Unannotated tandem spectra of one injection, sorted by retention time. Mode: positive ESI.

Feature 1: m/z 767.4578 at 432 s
251.1285 15 / 263.1217 17 / 333.2007 21 / 365.1920 14 / 423.2390 16 / 435.2328 100 /
436.2412 30 / 449.2489 37 / 450.2443 15 / 561.3406 30 / 595.3428 48 / 596.3448 20 /
765.5349 23 / 767.4627 16

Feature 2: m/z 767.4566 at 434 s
249.1155 13 / 251.1261 12 / 333.1974 14 / 407.2449 15 / 433.2211 13 / 433.2556 23 /
435.2346 100 / 449.2415 38 / 450.2497 16 / 517.3492 13 / 561.3452 43 / 595.3476 55 /
596.3417 17 / 765.5355 56

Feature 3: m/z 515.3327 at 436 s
121.0310 7 / 124.0892 8 / 143.0894 15 / 147.0771 10 / 163.1540 8 / 196.1224 6 /
203.1881 7 / 220.1791 6 / 274.1594 6 / 285.3170 6 / 294.0976 7 / 409.3516 6 /
475.3123 7 / 515.3322 100

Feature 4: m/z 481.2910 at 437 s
355.2234 68 / 356.2252 12 / 357.2294 2 / 373.2335 2 / 481.2907 100

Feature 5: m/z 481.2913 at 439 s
207.0972 2 / 355.2233 67 / 356.2261 16 / 357.2271 2 / 373.2355 2 / 374.2353 1 /
481.2900 100

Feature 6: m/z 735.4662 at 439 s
281.1370 19 / 333.2025 39 / 389.2254 22 / 463.2645 28 / 475.2671 20 / 487.2680 44 /
501.2830 21 / 517.3564 20 / 563.3509 27 / 613.3738 20 / 614.3701 20 / 647.3774 100 /
648.3748 36 / 701.4549 20

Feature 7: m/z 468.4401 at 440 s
102.0946 10 / 109.1042 4 / 123.1215 3 / 177.1307 3 / 184.1739 5 / 311.2939 69 /
312.2975 18 / 328.3212 18 / 329.3250 5 / 368.3522 100 / 369.3527 20 / 370.3550 3 /
466.3376 3 / 468.4388 41

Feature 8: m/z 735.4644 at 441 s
263.1259 50 / 317.2058 50 / 335.2199 75 / 389.2274 46 / 391.2454 46 / 407.2372 70 /
423.2361 63 / 487.2651 100 / 501.2821 54 / 517.3461 46 / 557.3449 54 / 575.3534 77 /
647.3762 99 / 648.3765 52

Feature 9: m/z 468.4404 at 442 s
97.1038 3 / 102.0939 13 / 119.0883 3 / 123.1177 6 / 125.1012 3 / 184.1686 6 /
311.2936 81 / 312.2968 14 / 328.3226 20 / 368.3511 100 / 369.3549 35 / 370.3552 3 /
412.3760 4 / 468.4414 41

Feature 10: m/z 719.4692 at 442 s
311.1459 37 / 333.2010 29 / 335.2185 28 / 405.2242 33 / 407.2445 27 / 463.2661 33 /
487.2639 64 / 559.3596 90 / 573.3732 55 / 575.3531 48 / 576.3566 30 / 631.3848 100 /
632.3986 28 / 719.4741 34

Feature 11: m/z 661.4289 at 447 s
207.0948 22 / 223.1313 13 / 247.1307 12 / 251.0841 16 / 261.1436 14 / 277.2121 13 /
317.2093 49 / 333.2038 47 / 499.3401 16 / 501.3160 100 / 502.3235 36 / 515.3367 41 /
627.4251 16 / 661.4371 27

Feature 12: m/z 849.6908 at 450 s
145.1036 4 / 149.0679 6 / 184.0726 45 / 195.0950 4 / 207.1010 11 / 275.2021 6 /
277.2077 4 / 311.1909 5 / 333.1676 4 / 351.2107 4 / 436.3385 100 / 437.3485 21 /
675.9764 5 / 808.0134 6

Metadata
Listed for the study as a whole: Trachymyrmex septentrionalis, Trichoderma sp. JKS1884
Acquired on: maXis
Sample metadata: material: fungus garden; time: day 0; extract: dichloromethane:methanol 2:1; treatment: untreated (dry)
Dataset: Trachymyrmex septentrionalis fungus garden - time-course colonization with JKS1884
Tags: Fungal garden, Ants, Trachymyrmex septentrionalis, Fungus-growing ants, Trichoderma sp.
